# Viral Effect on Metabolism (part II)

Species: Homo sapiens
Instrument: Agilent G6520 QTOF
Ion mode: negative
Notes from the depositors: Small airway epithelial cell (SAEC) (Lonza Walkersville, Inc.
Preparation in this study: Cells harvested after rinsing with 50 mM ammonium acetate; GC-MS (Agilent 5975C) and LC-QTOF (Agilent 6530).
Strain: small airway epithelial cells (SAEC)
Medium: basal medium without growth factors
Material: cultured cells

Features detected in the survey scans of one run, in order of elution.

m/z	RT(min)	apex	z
934.617	2.28	1.2e3	-
186.974	2.30	2.6e3	-
829.578	2.30	1.9e3	-
221.024	2.30	1.8e3	-
165.036	2.30	1.8e3	-
291.099	2.30	1.3e3	-
854.577	2.30	1.2e3	-
156.947	2.30	1.0e3	-
359.122	2.32	1.6e3	-
748.547	2.32	1.6e3	-
183.008	2.32	1.5e3	-
138.020	2.32	1.3e3	-
131.032	2.32	1.2e3	-
265.147	2.33	2.4e3	-
155.946	2.33	1.2e3	-
291.103	2.33	1.2e3	-
116.963	2.33	1.2e3	-
136.937	2.35	2.8e3	-
1015.984	2.35	2.5e3	1
137.028	2.35	1.9e3	-
249.033	2.35	1.8e3	-
866.006	2.35	1.5e3	-
684.597	2.35	1.3e3	-
261.059	2.35	1.2e3	-
257.239	2.35	1.2e3	-
388.154	2.35	1.2e3	-
706.993	2.35	1.1e3	-
297.154	2.35	1.1e3	-
311.168	2.37	2.8e3	-
257.236	2.37	1.3e3	-
230.996	2.37	1.0e3	-
994.030	2.37	1.0e3	-
828.576	2.38	3.6e3	-
325.184	2.38	3.4e3	-
882.997	2.38	2.9e3	1
867.002	2.38	2.8e3	1
715.972	2.38	2.4e3	-
800.545	2.38	2.0e3	1
339.199	2.38	1.8e3	1
297.151	2.38	1.3e3	-
279.231	2.38	1.2e3	-
1031.980	2.38	1.2e3	-
1010.027	2.38	1.1e3	-
732.511	2.38	1.1e3	-
758.568	2.40	3.6e3	-
756.553	2.40	3.2e3	-
739.528	2.40	2.9e3	-
645.452	2.40	2.8e3	1
784.579	2.40	2.6e3	-
618.483	2.40	2.5e3	-
834.596	2.40	2.4e3	-
685.513	2.40	2.1e3	-
826.538	2.40	2.0e3	1
657.484	2.40	1.9e3	-
129.091	2.40	1.7e3	-
669.448	2.40	1.7e3	-
840.579	2.40	1.6e3	-
211.134	2.40	1.5e3	-
659.497	2.40	1.5e3	-
631.468	2.40	1.4e3	-
727.992	2.40	1.4e3	-
691.974	2.40	1.3e3	-
228.204	2.40	1.3e3	-
285.267	2.40	1.2e3	-
798.543	2.40	1.1e3	-
860.604	2.40	1.1e3	1
855.582	2.40	1.1e3	-
736.524	2.42	3.4e3	-
814.563	2.42	3.4e3	1
236.178	2.42	3.2e3	-
734.535	2.42	3.0e3	-
735.535	2.42	2.9e3	-
760.559	2.42	2.6e3	-
482.325	2.42	2.2e3	-
687.539	2.42	2.0e3	-
642.482	2.42	1.1e3	-
614.453	2.42	1.0e3	-
582.358	2.43	2.8e3	-
733.544	2.43	2.5e3	-
556.324	2.43	2.5e3	-
540.363	2.43	2.5e3	-
552.332	2.43	1.6e3	-
581.367	2.43	1.5e3	-
278.174	2.43	1.5e3	-
433.293	2.45	1.7e3	-
267.090	2.45	1.1e3	-
447.274	2.45	1.0e3	-
894.943	2.47	2.6e3	-
746.524	2.47	2.4e3	-
296.081	2.48	1.9e3	-
386.816	2.48	1.0e3	-
745.554	2.50	3.3e3	-
356.104	2.50	2.8e3	-
720.498	2.52	2.6e3	1
212.075	2.52	1.3e3	-
116.965	2.52	1.2e3	-
729.559	2.55	3.1e3	-
782.521	2.55	1.2e3	-
660.460	2.57	3.2e3	1
352.855	2.57	1.0e3	-
644.465	2.58	3.4e3	1
670.480	2.58	3.4e3	1
646.476	2.58	1.5e3	1
125.022	2.60	1.2e3	-
844.947	2.62	3.4e3	-
732.519	2.62	1.2e3	1
544.966	2.63	2.6e3	1
744.952	2.65	3.5e3	-
380.976	2.65	2.7e3	-
194.991	2.67	1.4e3	-
763.561	2.67	1.2e3	-
365.269	2.67	1.1e3	-
353.049	2.68	3.3e3	-
112.985	2.68	1.3e3	-
694.955	2.70	3.1e3	1
816.573	2.70	1.2e3	-
218.035	2.72	1.4e3	-
444.971	2.73	2.4e3	-
564.400	2.73	2.2e3	1
530.288	2.73	1.8e3	-
659.508	2.73	1.4e3	-
580.961	2.73	1.2e3	-
644.957	2.75	2.8e3	1
530.965	2.75	1.5e3	-
377.086	2.75	1.1e3	-
365.263	2.77	1.3e3	-
594.961	2.78	2.8e3	-
562.384	2.78	1.5e3	1
759.518	2.80	1.8e3	1
130.062	2.80	1.3e3	-
183.008	2.80	1.0e3	-
792.527	2.82	1.2e3	-
275.106	2.82	1.1e3	-
330.979	2.83	3.1e3	-
544.964	2.83	2.6e3	-
480.969	2.83	2.2e3	-
176.983	2.83	1.2e3	-
365.257	2.85	1.3e3	-
811.485	2.85	1.0e3	-
765.482	2.87	1.3e3	-
780.027	2.87	1.1e3	-
474.279	2.88	2.2e3	1
212.072	2.88	1.0e3	-
534.352	2.88	1.0e3	-
530.321	2.90	3.0e3	-
693.468	2.90	2.4e3	1
486.290	2.90	1.1e3	-
531.316	2.90	1.1e3	-
335.224	2.90	1.0e3	-
691.455	2.92	3.5e3	1
494.968	2.92	2.4e3	-
430.973	2.92	2.4e3	-
351.223	2.92	1.7e3	-
506.318	2.92	1.6e3	-
395.249	2.92	1.3e3	-
201.037	2.92	1.2e3	-
165.021	2.93	1.3e3	-
181.064	2.93	1.1e3	-
347.010	2.93	1.0e3	-
381.231	2.95	2.8e3	-
504.304	2.95	2.4e3	-
321.210	2.95	2.1e3	-
125.014	2.95	1.3e3	-
394.974	2.97	2.5e3	-
526.292	2.97	1.5e3	1
469.284	2.97	1.4e3	-
529.302	2.97	1.2e3	-
307.194	2.98	3.0e3	-
412.966	2.98	1.1e3	-
458.263	3.00	1.4e3	-
275.102	3.00	1.3e3	-
181.067	3.00	1.2e3	-
397.226	3.02	3.4e3	1
441.253	3.02	2.0e3	-
368.974	3.02	1.9e3	-
485.280	3.02	1.6e3	-
345.088	3.02	1.2e3	-
344.980	3.03	1.7e3	-
271.084	3.05	2.5e3	-
310.127	3.05	1.5e3	-
194.058	3.05	1.1e3	-
475.267	3.05	1.0e3	-
125.017	3.07	1.4e3	-
349.203	3.07	1.4e3	-
275.106	3.07	1.3e3	-
221.013	3.07	1.3e3	-
261.058	3.07	1.2e3	-
395.386	3.07	1.0e3	-
377.085	3.08	1.2e3	-
816.574	3.08	1.0e3	-
279.162	3.10	2.7e3	-
474.262	3.10	2.3e3	-
201.037	3.12	1.8e3	-
743.527	3.13	1.1e3	-
285.047	3.15	2.2e3	-
361.005	3.15	1.7e3	-
149.045	3.15	1.1e3	-
393.372	3.17	2.0e3	1
253.021	3.17	1.1e3	-
282.030	3.18	1.0e3	-
285.044	3.20	2.4e3	-
275.102	3.20	1.5e3	-
480.970	3.20	1.4e3	-
818.584	3.20	1.3e3	1
400.198	3.20	1.0e3	-
427.121	3.20	1.0e3	-
244.985	3.22	1.4e3	-
262.074	3.22	1.3e3	-
448.256	3.22	1.3e3	-
194.055	3.22	1.1e3	-
256.060	3.22	1.0e3	-
179.178	3.22	1.0e3	-
183.010	3.23	1.7e3	-
218.034	3.23	1.7e3	-
275.104	3.25	1.3e3	-
359.119	3.25	1.2e3	-
386.818	3.25	1.1e3	-
365.341	3.27	3.0e3	1
153.016	3.27	1.7e3	-
521.331	3.27	1.7e3	-
257.047	3.27	1.6e3	-
339.325	3.27	1.4e3	-
321.174	3.27	1.3e3	-
209.069	3.28	3.3e3	-
237.104	3.30	1.4e3	-
165.020	3.32	1.3e3	-
307.158	3.32	1.2e3	-
125.019	3.33	1.7e3	-
202.053	3.37	1.5e3	-
337.308	3.37	1.4e3	-
275.164	3.37	1.3e3	-
312.298	3.37	1.2e3	-
370.278	3.37	1.2e3	-
307.083	3.37	1.0e3	-
153.018	3.38	1.4e3	-
430.974	3.38	1.4e3	-
401.117	3.38	1.2e3	-
135.971	3.38	1.2e3	-
248.052	3.38	1.1e3	-
130.992	3.40	3.3e3	-
194.987	3.40	1.6e3	-
493.301	3.40	1.1e3	-
287.099	3.40	1.0e3	-
223.101	3.42	1.7e3	-
224.089	3.42	1.4e3	-
277.183	3.42	1.2e3	-
339.195	3.42	1.1e3	-
355.284	3.43	2.4e3	-
313.238	3.43	2.3e3	1
215.166	3.43	1.0e3	-
899.583	3.45	1.1e3	-
911.561	3.47	3.5e3	1
901.591	3.47	1.4e3	-
329.267	3.48	3.0e3	1
309.279	3.48	2.8e3	-
240.078	3.48	1.1e3	-
202.056	3.48	1.1e3	-
872.570	3.50	2.4e3	-
365.264	3.50	2.1e3	-
344.155	3.50	1.2e3	-
356.173	3.52	2.2e3	-
869.552	3.52	2.1e3	1
380.255	3.52	1.8e3	-
251.020	3.52	1.2e3	-
169.067	3.53	2.4e3	-
170.079	3.53	1.8e3	-
354.247	3.53	1.7e3	-
907.531	3.53	1.6e3	1
358.239	3.53	1.6e3	-
359.122	3.53	1.3e3	-
925.521	3.53	1.3e3	-
477.322	3.55	2.6e3	-
337.234	3.55	1.8e3	-
358.244	3.55	1.3e3	-
306.249	3.55	1.2e3	-
1026.625	3.55	1.1e3	-
899.557	3.55	1.0e3	-
495.334	3.57	3.4e3	1
843.537	3.57	2.9e3	1
881.516	3.57	2.4e3	1
299.258	3.57	1.7e3	-
461.249	3.57	1.7e3	-
307.263	3.58	3.1e3	1
305.248	3.58	2.9e3	-
508.294	3.58	2.3e3	-
250.026	3.58	2.0e3	-
496.333	3.58	1.5e3	-
461.257	3.58	1.5e3	-
422.324	3.60	1.6e3	-
315.251	3.60	1.1e3	-
860.798	3.60	1.0e3	-
478.320	3.62	1.0e3	-
312.160	3.63	1.0e3	-
209.071	3.65	3.4e3	-
856.503	3.65	1.4e3	-
303.233	3.65	1.2e3	-
998.596	3.65	1.0e3	-
1000.605	3.67	1.2e3	1
212.082	3.68	2.1e3	-
329.234	3.68	1.7e3	-
972.577	3.68	1.3e3	1
330.077	3.68	1.0e3	-
817.523	3.70	1.7e3	1
974.594	3.70	1.3e3	1
829.487	3.72	2.1e3	1
270.251	3.72	1.9e3	-
299.142	3.72	1.1e3	-
855.500	3.73	2.8e3	-
337.238	3.73	2.7e3	-
267.232	3.73	1.6e3	-
262.072	3.73	1.4e3	-
312.155	3.73	1.1e3	-
873.570	3.75	1.7e3	-
114.028	3.75	1.4e3	-
791.507	3.75	1.3e3	-
477.311	3.75	1.2e3	-
300.107	3.75	1.2e3	-
901.546	3.75	1.1e3	1
449.292	3.77	2.4e3	1
90.028	3.77	1.5e3	-
224.082	3.77	1.3e3	-
903.561	3.77	1.3e3	1
466.173	3.77	1.1e3	-
467.302	3.78	3.1e3	1
394.293	3.78	1.4e3	-
325.184	3.78	1.2e3	-
373.174	3.78	1.1e3	-
781.484	3.80	2.3e3	-
87.009	3.80	1.4e3	-
187.041	3.80	1.1e3	-
337.135	3.82	1.1e3	-
546.172	3.83	2.6e3	-
121.031	3.83	2.2e3	-
535.302	3.83	1.8e3	-
251.199	3.83	1.1e3	-
307.090	3.85	1.5e3	-
295.224	3.85	1.1e3	-
107.035	3.87	3.3e3	-
149.045	3.87	3.2e3	-
212.079	3.87	2.2e3	-
433.288	3.87	1.1e3	-
533.285	3.88	1.4e3	1
95.014	3.90	2.1e3	-
279.226	3.90	1.8e3	-
162.049	3.90	1.5e3	-
533.289	3.90	1.2e3	1
463.094	3.90	1.0e3	-
184.059	3.92	3.4e3	-
282.033	3.92	1.6e3	-
447.134	3.92	1.6e3	-
278.126	3.92	1.5e3	-
307.097	3.92	1.5e3	-
284.032	3.92	1.0e3	-
218.034	3.95	1.6e3	-
359.123	3.95	1.3e3	-
132.996	3.95	1.3e3	-
295.228	3.95	1.2e3	-
157.032	3.95	1.1e3	-
278.124	3.97	1.5e3	-
170.081	3.97	1.1e3	-
239.123	3.98	1.7e3	-
447.138	4.00	1.7e3	1
507.273	4.02	2.3e3	1
357.183	4.02	1.7e3	-
174.035	4.02	1.6e3	-
214.050	4.03	1.8e3	-
294.119	4.03	1.7e3	-
273.102	4.03	1.3e3	-
225.185	4.05	2.5e3	1
483.272	4.05	1.8e3	-
427.127	4.05	1.3e3	-
218.036	4.05	1.2e3	-
339.198	4.07	1.0e3	-
401.116	4.07	1.0e3	-
956.974	4.08	2.2e3	-
325.183	4.08	1.9e3	-
984.996	4.08	1.9e3	-
137.028	4.08	1.2e3	-
334.136	4.08	1.2e3	-
337.132	4.08	1.0e3	-
130.994	4.10	1.5e3	-
311.217	4.10	1.4e3	-
213.186	4.12	3.0e3	1
481.259	4.12	2.5e3	-
356.167	4.12	1.5e3	-
199.079	4.12	1.2e3	-
133.000	4.12	1.0e3	-
248.050	4.13	1.4e3	-
351.097	4.17	1.1e3	-
420.137	4.17	1.1e3	-
372.113	4.17	1.1e3	-
174.039	4.18	2.0e3	-
222.037	4.18	1.1e3	-
327.160	4.20	1.2e3	-
258.155	4.22	1.6e3	-
273.105	4.22	1.6e3	-
388.129	4.22	1.4e3	-
125.020	4.22	1.3e3	-
253.073	4.23	3.1e3	-
315.106	4.23	1.6e3	-
